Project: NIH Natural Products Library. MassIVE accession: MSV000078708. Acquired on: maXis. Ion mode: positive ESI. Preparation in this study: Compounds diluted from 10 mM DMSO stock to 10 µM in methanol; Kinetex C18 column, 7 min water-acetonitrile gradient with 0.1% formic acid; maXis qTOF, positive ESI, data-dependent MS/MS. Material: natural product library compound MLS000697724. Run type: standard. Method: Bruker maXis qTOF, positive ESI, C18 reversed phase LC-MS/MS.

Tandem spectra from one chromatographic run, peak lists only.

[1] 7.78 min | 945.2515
116.050 (11)
158.964 (10)
174.934 (10)
216.917 (12)
227.088 (10)
228.085 (11)
236.129 (11)
243.958 (13)
265.960 (10)
302.221 (11)
304.880 (11)
310.676 (10)
318.868 (11)
334.851 (11)
365.057 (11)
431.161 (18)
431.907 (10)
432.182 (11)
433.168 (15)
434.168 (11)
472.808 (12)
522.852 (14)
537.399 (100)
538.394 (28)
539.403 (27)
540.381 (11)
735.108 (10)
813.594 (11)

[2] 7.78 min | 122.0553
103.851 (31)
106.064 (100)
107.071 (41)

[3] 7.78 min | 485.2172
109.110 (83)
115.965 (70)
128.954 (100)
182.893 (64)
184.896 (94)
210.190 (85)
247.903 (79)
313.925 (11)
326.099 (70)
333.112 (51)
415.220 (60)
417.006 (57)
425.831 (94)
453.280 (77)
483.266 (57)
483.352 (51)

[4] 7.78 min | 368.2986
105.073 (93)
184.896 (89)
185.885 (67)
193.154 (69)
225.740 (73)
257.990 (64)
271.204 (22)
282.275 (93)
290.084 (69)
312.296 (96)
324.329 (80)
332.248 (56)
357.232 (100)

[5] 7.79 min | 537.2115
109.106 (59)
117.069 (44)
129.987 (53)
173.075 (65)
181.000 (36)
184.879 (100)
184.889 (44)
193.987 (55)
235.108 (39)
244.804 (41)
253.876 (40)
267.087 (43)
269.862 (48)
278.941 (49)
299.077 (45)
299.300 (49)
311.375 (51)
351.149 (41)
363.784 (49)
366.759 (51)
381.327 (41)
401.147 (46)
430.815 (40)
467.319 (45)
505.115 (54)
533.298 (55)
534.359 (58)
535.291 (73)

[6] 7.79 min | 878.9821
109.916 (3)
115.954 (3)
116.054 (17)
118.057 (3)
128.144 (3)
130.166 (3)
135.011 (3)
163.070 (4)
172.116 (77)
173.121 (8)
174.117 (6)
212.795 (3)
219.068 (3)
226.956 (4)
268.025 (6)
270.020 (5)
271.026 (5)
286.031 (5)
288.030 (4)
356.070 (3)
397.157 (3)
471.105 (100)
471.268 (3)
472.106 (26)
473.103 (76)
474.104 (13)
475.088 (5)
538.387 (3)

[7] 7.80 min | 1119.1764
116.052 (15)
117.056 (4)
128.143 (8)
172.115 (51)
173.118 (7)
174.116 (6)
249.912 (5)
251.983 (4)
286.042 (5)
289.030 (5)
293.162 (5)
320.869 (5)
396.124 (4)
437.213 (5)
441.367 (5)
470.822 (5)
470.910 (4)
471.014 (4)
471.102 (100)
471.204 (4)
472.111 (17)
473.099 (66)
474.104 (8)
474.540 (5)
475.100 (10)
476.109 (4)
541.811 (4)
569.356 (4)

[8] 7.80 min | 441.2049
156.079 (51)
184.896 (68)
207.180 (100)
272.287 (77)
311.838 (23)
318.932 (92)
378.066 (43)
438.229 (83)
439.342 (70)

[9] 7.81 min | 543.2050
134.027 (59)
137.128 (61)
162.994 (64)
164.109 (70)
184.893 (54)
216.030 (75)
225.895 (62)
226.872 (61)
252.866 (70)
269.859 (70)
278.147 (48)
327.109 (56)
335.174 (59)
371.155 (61)
433.235 (48)
443.406 (66)
468.981 (54)
479.487 (85)
498.375 (54)
503.216 (48)
510.344 (66)
510.879 (61)
535.626 (51)
536.469 (57)
540.339 (49)
540.371 (100)
541.223 (59)
541.348 (67)

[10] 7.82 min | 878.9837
116.053 (23)
150.129 (5)
172.114 (41)
174.113 (4)
184.885 (7)
195.094 (5)
232.891 (4)
268.025 (7)
269.035 (4)
269.963 (5)
270.022 (6)
286.035 (11)
288.029 (11)
302.234 (4)
395.162 (8)
397.172 (5)
435.242 (4)
470.797 (4)
471.102 (100)
472.107 (25)
472.712 (6)
473.102 (48)
474.101 (13)
475.098 (6)
537.392 (4)
569.431 (4)
824.597 (5)
875.610 (4)

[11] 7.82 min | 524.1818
152.998 (62)
174.129 (53)
184.891 (68)
186.906 (43)
197.974 (38)
211.099 (38)
213.006 (49)
251.131 (63)
282.907 (59)
298.337 (33)
371.166 (38)
408.913 (39)
477.314 (42)
479.291 (49)
521.360 (54)
522.255 (57)
522.488 (49)
522.578 (41)
522.610 (100)

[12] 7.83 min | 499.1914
154.125 (84)
158.967 (100)
184.890 (71)
213.108 (82)
226.949 (74)
227.024 (55)
250.885 (63)
252.872 (76)
258.121 (80)
313.260 (53)
332.676 (49)
352.092 (86)
356.092 (20)
362.183 (20)
369.198 (53)
369.251 (74)
371.707 (59)
372.717 (74)
389.112 (74)
419.065 (84)
429.267 (59)
492.036 (69)
496.310 (71)
497.162 (74)
497.268 (63)
497.318 (57)
497.384 (18)

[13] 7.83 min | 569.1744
135.117 (50)
158.967 (91)
166.085 (62)
178.000 (79)
198.955 (82)
199.081 (59)
201.874 (71)
226.865 (61)
226.942 (71)
246.847 (45)
252.875 (57)
282.265 (68)
287.276 (46)
293.138 (66)
344.135 (75)
369.201 (48)
379.192 (59)
392.787 (62)
481.454 (66)
521.519 (41)
526.384 (68)
532.493 (32)
549.348 (77)
552.139 (48)
563.085 (27)
565.809 (48)
566.334 (50)
567.367 (100)

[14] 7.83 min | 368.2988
99.091 (80)
142.945 (47)
144.092 (58)
184.893 (100)
186.892 (78)
232.002 (49)
237.142 (27)
284.298 (25)
304.147 (58)
324.327 (56)
325.397 (13)
352.190 (47)

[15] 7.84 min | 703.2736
145.099 (12)
161.065 (15)
162.077 (13)
164.925 (16)
217.113 (13)
226.952 (34)
281.166 (14)
286.864 (16)
293.066 (13)
308.043 (13)
349.126 (23)
367.132 (23)
391.273 (21)
405.186 (13)
423.185 (12)
424.189 (13)
461.240 (37)
479.261 (85)
480.260 (15)
480.272 (19)
512.202 (12)
522.055 (12)
537.617 (12)
538.415 (12)
591.245 (13)
591.387 (100)
592.382 (32)
593.394 (28)

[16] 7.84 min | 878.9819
116.052 (22)
128.146 (7)
158.021 (8)
172.115 (54)
173.116 (7)
174.111 (7)
184.890 (7)
192.954 (7)
219.073 (7)
242.136 (8)
253.850 (9)
256.180 (7)
257.980 (7)
268.021 (9)
270.283 (8)
286.028 (15)
288.036 (13)
399.243 (6)
405.838 (7)
464.663 (8)
471.104 (100)
472.104 (16)
472.219 (6)
473.104 (35)
474.083 (12)
537.396 (9)
639.215 (6)
673.636 (6)

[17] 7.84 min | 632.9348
152.081 (42)
154.132 (51)
158.960 (75)
221.040 (31)
226.951 (100)
239.957 (47)
244.125 (33)
252.204 (35)
279.137 (37)
301.128 (34)
323.340 (44)
331.174 (31)
350.809 (30)
351.230 (39)
354.325 (35)
356.062 (30)
365.144 (34)
369.079 (38)
400.293 (28)
497.485 (44)
505.320 (29)
513.365 (28)
545.374 (30)
565.420 (28)
567.352 (30)
624.556 (28)
630.464 (39)
631.428 (33)

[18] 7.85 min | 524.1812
127.919 (45)
171.137 (49)
184.885 (64)
207.102 (39)
243.121 (48)
252.879 (100)
264.199 (52)
270.308 (54)
349.762 (55)
385.168 (68)
387.233 (80)
437.220 (45)
481.235 (77)
482.048 (36)
487.921 (55)
505.302 (42)
506.336 (49)
517.888 (25)
521.336 (70)
522.227 (29)
522.608 (94)

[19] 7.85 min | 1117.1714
103.057 (6)
116.055 (6)
118.053 (6)
172.115 (33)
173.127 (6)
174.124 (6)
184.884 (6)
219.044 (6)
226.949 (11)
243.948 (7)
269.025 (6)
286.032 (9)
288.034 (9)
333.932 (6)
356.235 (6)
412.862 (7)
415.239 (6)
470.102 (6)
471.105 (100)
471.880 (8)
472.107 (17)
473.098 (46)
474.097 (7)
475.092 (9)
486.779 (6)
505.853 (8)
775.529 (6)
906.214 (7)

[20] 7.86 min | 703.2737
129.986 (14)
144.984 (8)
158.960 (19)
184.885 (7)
226.947 (14)
304.150 (9)
316.944 (7)
335.221 (11)
349.126 (8)
351.216 (7)
367.047 (7)
367.134 (12)
405.185 (11)
461.251 (11)
466.569 (7)
479.261 (58)
480.267 (19)
518.355 (7)
536.314 (6)
547.318 (6)
591.381 (100)
592.388 (36)
593.389 (9)
647.424 (10)
666.449 (8)
673.408 (6)
699.990 (6)
701.526 (7)

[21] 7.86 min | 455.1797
106.888 (54)
156.018 (43)
173.095 (49)
175.906 (8)
182.884 (29)
184.889 (62)
195.111 (25)
198.024 (59)
222.907 (67)
229.113 (100)
239.116 (57)
301.134 (51)
303.182 (41)
385.183 (64)
413.258 (40)

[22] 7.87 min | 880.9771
116.051 (13)
128.145 (14)
172.115 (87)
173.118 (8)
174.105 (10)
226.944 (14)
269.028 (8)
286.034 (8)
288.031 (12)
289.040 (8)
320.073 (9)
323.257 (8)
329.242 (9)
332.316 (8)
337.963 (8)
342.943 (8)
388.075 (10)
401.245 (8)
464.989 (8)
471.101 (100)
472.109 (28)
473.101 (69)
474.098 (9)
475.096 (19)
483.228 (8)
538.415 (8)
640.231 (8)
773.474 (9)

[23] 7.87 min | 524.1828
123.114 (68)
134.096 (55)
150.051 (73)
184.884 (100)
184.987 (58)
185.887 (45)
226.946 (51)
249.185 (48)
254.158 (46)
254.869 (52)
283.267 (56)
302.054 (56)
308.183 (61)
310.791 (51)
311.999 (46)
321.859 (59)
357.144 (45)
370.954 (48)
372.171 (49)
385.273 (48)
444.130 (45)
457.198 (46)
482.296 (45)
493.975 (63)
494.042 (49)
521.309 (59)
522.300 (56)
522.595 (46)

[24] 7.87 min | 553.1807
167.102 (13)
181.056 (19)
183.065 (13)
185.076 (19)
261.074 (14)
264.940 (19)
283.114 (14)
283.275 (10)
287.825 (12)
308.284 (13)
313.184 (11)
324.945 (15)
332.853 (11)
339.865 (20)
343.215 (14)
351.159 (16)
362.228 (10)
418.844 (16)
471.375 (15)
485.321 (12)
523.324 (13)
547.756 (13)
550.628 (100)
550.699 (22)
551.340 (13)
551.393 (11)
551.517 (10)
551.630 (52)

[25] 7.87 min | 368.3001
104.007 (93)
111.039 (72)
134.879 (44)
142.156 (52)
142.933 (56)
170.973 (100)
199.936 (62)
217.110 (62)
284.298 (57)
324.331 (56)
336.173 (52)
337.129 (72)
365.322 (67)

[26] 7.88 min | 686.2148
129.984 (81)
134.071 (87)
153.047 (87)
164.085 (93)
175.953 (87)
177.114 (83)
181.045 (79)
210.065 (94)
226.955 (81)
233.079 (77)
238.937 (79)
240.978 (98)
253.071 (74)
288.160 (79)
330.236 (74)
334.908 (74)
341.029 (94)
353.808 (76)
462.208 (100)
482.755 (89)
483.534 (74)
615.304 (76)
631.103 (91)
649.921 (100)
650.398 (85)
665.760 (91)
683.783 (94)
684.423 (94)

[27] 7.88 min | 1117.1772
116.054 (8)
129.989 (10)
172.113 (73)
174.113 (8)
208.078 (17)
218.067 (9)
226.952 (10)
228.959 (11)
268.017 (10)
286.036 (16)
331.116 (12)
336.910 (9)
369.813 (8)
378.122 (8)
379.909 (10)
447.315 (8)
471.102 (100)
472.106 (39)
473.100 (31)
474.103 (22)
475.105 (20)
506.197 (11)
507.155 (9)
556.153 (8)
602.305 (9)
685.970 (11)
691.753 (8)
710.943 (8)

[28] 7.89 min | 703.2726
108.081 (10)
129.989 (10)
158.964 (17)
226.950 (11)
331.176 (10)
335.214 (10)
349.120 (10)
351.137 (16)
365.117 (11)
367.138 (27)
461.250 (29)
479.260 (40)
480.257 (44)
519.026 (9)
566.916 (9)
591.384 (100)
592.386 (51)
593.384 (12)
594.370 (10)
603.092 (11)
661.444 (11)
664.447 (13)
666.917 (9)
672.412 (11)
697.723 (9)
700.038 (10)
700.466 (10)
701.491 (17)

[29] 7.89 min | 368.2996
116.974 (86)
177.112 (56)
192.150 (24)
216.934 (98)
265.047 (100)
293.871 (66)
315.723 (62)
332.080 (32)
351.116 (10)
365.265 (96)

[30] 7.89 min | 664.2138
109.099 (39)
171.010 (38)
172.112 (29)
178.085 (30)
184.890 (29)
212.820 (30)
216.928 (30)
219.094 (38)
226.952 (40)
252.868 (43)
255.130 (30)
265.994 (47)
289.049 (42)
311.292 (100)
312.290 (47)
357.155 (34)
377.210 (31)
383.137 (31)
399.859 (37)
414.363 (31)
439.186 (31)
439.245 (38)
566.281 (36)
576.945 (39)
624.367 (36)
657.361 (30)
661.467 (58)
662.421 (32)

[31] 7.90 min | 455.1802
109.105 (81)
161.984 (54)
167.118 (100)
182.893 (60)
184.893 (85)
238.055 (58)
240.985 (92)
244.884 (21)
252.871 (52)
351.034 (10)
371.154 (96)
402.410 (37)
404.901 (52)
413.278 (87)
415.259 (69)
425.181 (67)
453.211 (50)
453.283 (38)
453.499 (40)

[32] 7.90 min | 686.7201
146.166 (100)
173.082 (69)
174.944 (84)
176.072 (79)
177.987 (60)
181.045 (84)
182.054 (54)
239.082 (51)
261.923 (52)
265.955 (58)
290.065 (60)
298.264 (66)
311.318 (49)
331.895 (55)
391.321 (66)
424.299 (49)
460.259 (49)
473.824 (61)
514.208 (49)
528.001 (55)
602.613 (91)
650.429 (85)
651.414 (58)
659.465 (51)
683.226 (61)
683.431 (54)
683.492 (54)
683.684 (52)

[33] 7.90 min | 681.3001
105.069 (19)
115.947 (24)
135.087 (20)
151.071 (23)
161.061 (20)
181.051 (41)
185.890 (22)
207.067 (36)
209.081 (38)
217.063 (18)
225.073 (21)
235.063 (24)
243.938 (18)
252.868 (24)
253.070 (100)
254.066 (22)
298.292 (23)
310.311 (21)
344.131 (18)
437.195 (22)
621.516 (22)
643.438 (23)
659.679 (18)
664.555 (21)
677.469 (20)
678.467 (27)
679.454 (67)
679.508 (46)

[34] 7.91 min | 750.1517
321.260 (6)
385.219 (3)
387.208 (9)
441.233 (3)
489.185 (4)
505.477 (3)
521.221 (5)
523.216 (6)
523.547 (4)
525.156 (3)
631.423 (11)
653.316 (8)
655.345 (4)
664.386 (4)
686.451 (4)
693.346 (23)
694.022 (4)
694.354 (10)
694.418 (5)
695.349 (11)
709.379 (100)
710.382 (46)
711.375 (57)
711.504 (4)
712.381 (35)
712.508 (4)
713.370 (3)
713.405 (4)

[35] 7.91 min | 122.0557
103.958 (47)
106.065 (100)
107.076 (75)
120.085 (50)

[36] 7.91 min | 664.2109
104.983 (33)
123.943 (49)
129.989 (40)
139.029 (32)
144.075 (43)
155.021 (31)
192.037 (34)
193.175 (38)
202.896 (29)
265.972 (33)
279.230 (30)
283.262 (56)
311.292 (100)
320.872 (32)
349.193 (35)
377.222 (30)
402.846 (37)
430.909 (29)
458.843 (37)
473.104 (39)
495.264 (30)
573.380 (33)
628.856 (35)
632.380 (32)
660.457 (48)
660.631 (31)
661.479 (30)
662.447 (33)

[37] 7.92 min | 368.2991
109.103 (51)
159.084 (46)
173.132 (38)
176.101 (100)
176.125 (14)
184.891 (70)
219.784 (61)
268.259 (46)
282.278 (55)
294.062 (49)
294.134 (30)
324.124 (24)
324.334 (50)
325.326 (40)

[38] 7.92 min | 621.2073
158.968 (36)
217.101 (34)
226.943 (43)
227.942 (32)
240.966 (37)
269.862 (34)
283.262 (38)
309.330 (34)
311.297 (100)
334.198 (37)
391.806 (38)
409.968 (46)
429.275 (35)
445.436 (41)
475.954 (42)
485.585 (48)
533.637 (40)
537.377 (37)
537.446 (39)
580.317 (38)
596.284 (36)
603.665 (45)
618.423 (71)
619.038 (56)
619.122 (34)
619.403 (53)
619.476 (39)
619.602 (35)

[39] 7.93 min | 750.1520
147.120 (8)
179.086 (4)
271.071 (4)
283.262 (4)
319.057 (4)
331.139 (6)
333.059 (4)
387.202 (5)
446.660 (4)
447.142 (5)
449.163 (4)
489.563 (4)
505.195 (4)
521.214 (4)
524.246 (4)
653.308 (10)
654.310 (6)
655.324 (6)
677.327 (6)
693.350 (28)
694.348 (13)
695.346 (17)
696.362 (7)
709.378 (100)
710.380 (52)
711.381 (69)
712.382 (31)
713.383 (9)

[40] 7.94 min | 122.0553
106.067 (29)
107.072 (100)
120.066 (33)

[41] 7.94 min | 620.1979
133.087 (61)
144.075 (68)
178.064 (85)
188.955 (57)
197.971 (71)
220.145 (56)
237.074 (53)
238.920 (78)
240.096 (76)
242.957 (82)
261.124 (65)
311.304 (68)
316.233 (65)
325.685 (62)
326.958 (53)
362.946 (74)
428.163 (67)
500.857 (57)
526.270 (58)
548.489 (53)
552.444 (53)
557.465 (62)
565.880 (85)
597.000 (74)
599.356 (53)
617.292 (57)
617.431 (100)
617.507 (56)

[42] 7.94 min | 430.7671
109.106 (49)
158.961 (35)
171.015 (26)
181.011 (45)
191.082 (24)
244.829 (5)
301.214 (35)
302.072 (23)
310.280 (51)
311.283 (100)
312.292 (34)
344.708 (5)
375.227 (50)
428.352 (33)

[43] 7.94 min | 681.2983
101.981 (31)
121.870 (30)
135.050 (44)
135.078 (26)
156.188 (30)
161.062 (30)
163.075 (50)
181.058 (51)
181.083 (54)
184.893 (56)
207.066 (87)
209.079 (54)
221.149 (28)
235.062 (58)
252.862 (32)
253.067 (56)
254.067 (28)
283.276 (30)
308.257 (31)
309.128 (46)
312.299 (29)
371.166 (28)
385.950 (28)
394.221 (28)
469.141 (26)
507.260 (36)
613.313 (28)
679.452 (100)

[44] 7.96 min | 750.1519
151.030 (4)
238.145 (5)
329.241 (5)
331.149 (7)
333.067 (7)
353.082 (4)
387.205 (8)
391.085 (4)
449.121 (4)
575.202 (5)
579.985 (4)
596.951 (4)
599.887 (4)
654.322 (4)
655.322 (4)
693.342 (18)
694.352 (8)
695.354 (14)
696.357 (6)
698.350 (4)
709.380 (100)
709.545 (4)
710.380 (30)
711.382 (54)
712.384 (16)
713.383 (5)
747.501 (6)
747.568 (5)

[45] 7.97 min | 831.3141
173.075 (44)
184.890 (48)
208.143 (46)
222.115 (44)
252.872 (60)
283.849 (54)
291.148 (49)
311.153 (45)
321.189 (69)
330.125 (53)
391.290 (49)
438.441 (47)
463.309 (59)
495.212 (76)
575.427 (45)
589.315 (75)
598.404 (47)
607.123 (53)
607.356 (82)
608.338 (52)
622.728 (47)
647.307 (51)
716.278 (68)
720.468 (100)
721.460 (70)
722.513 (51)
820.995 (45)
829.743 (59)

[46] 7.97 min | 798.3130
118.124 (31)
173.083 (35)
197.224 (34)
256.946 (46)
307.056 (33)
378.166 (37)
389.139 (31)
444.202 (40)
462.294 (37)
491.134 (33)
495.327 (42)
518.268 (36)
518.383 (36)
541.292 (31)
556.326 (40)
562.358 (32)
574.330 (33)
612.401 (43)
621.393 (31)
642.405 (32)
642.919 (40)
686.457 (58)
687.485 (49)
688.466 (54)
794.433 (36)
795.529 (100)
795.612 (41)
796.537 (72)

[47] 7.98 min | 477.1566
116.054 (91)
125.058 (47)
135.004 (48)
140.146 (40)
147.055 (49)
153.057 (54)
154.056 (43)
155.100 (46)
162.912 (42)
172.116 (89)
174.111 (100)
206.887 (38)
243.196 (44)
254.063 (43)
305.168 (50)
311.290 (53)
313.263 (39)
365.199 (73)
366.195 (36)
369.225 (38)
374.132 (58)
404.230 (40)
429.296 (38)
437.242 (36)
438.237 (52)
475.260 (38)
475.306 (37)
475.335 (44)

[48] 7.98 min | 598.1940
131.072 (50)
145.071 (54)
167.031 (47)
173.851 (55)
179.976 (66)
182.890 (69)
203.120 (65)
257.153 (66)
310.297 (47)
315.190 (46)
316.222 (60)
365.236 (53)
366.233 (72)
375.180 (46)
412.248 (53)
480.342 (47)
481.302 (47)
487.082 (53)
505.330 (46)
539.368 (69)
543.944 (65)
545.203 (72)
554.293 (60)
554.350 (50)
554.851 (46)
556.855 (74)
562.387 (49)
596.405 (100)

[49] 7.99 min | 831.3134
154.101 (52)
160.022 (52)
222.145 (49)
226.956 (53)
235.105 (48)
239.084 (54)
256.289 (48)
302.140 (47)
311.157 (46)
374.150 (52)
390.236 (54)
461.165 (59)
463.853 (56)
477.224 (59)
495.216 (46)
518.397 (53)
533.068 (50)
559.145 (48)
576.177 (53)
587.212 (54)
589.340 (50)
593.707 (50)
607.331 (54)
643.429 (46)
653.449 (46)
719.470 (100)
719.522 (48)
731.566 (55)

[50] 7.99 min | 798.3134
118.126 (30)
121.091 (38)
122.100 (29)
155.031 (27)
216.920 (27)
289.138 (28)
362.911 (25)
407.257 (26)
422.278 (34)
425.137 (30)
445.197 (32)
462.205 (66)
462.215 (45)
507.327 (27)
556.339 (29)
574.338 (48)
575.319 (47)
589.104 (27)
629.037 (34)
686.459 (100)
687.455 (40)
690.468 (32)
722.165 (31)
762.489 (28)
779.999 (32)
785.623 (27)
795.510 (29)
795.539 (40)

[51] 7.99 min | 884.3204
116.050 (58)
151.035 (53)
172.119 (65)
195.000 (62)
259.068 (46)
270.983 (55)
298.925 (62)
303.183 (100)
307.079 (92)
317.799 (52)
328.157 (55)
392.182 (63)
400.266 (47)
426.250 (47)
433.131 (54)
471.100 (80)
472.100 (76)
473.104 (94)
474.105 (71)
476.294 (57)
510.344 (52)
549.151 (56)
601.360 (47)
712.465 (58)
772.491 (59)
773.500 (70)
775.529 (48)
824.596 (55)
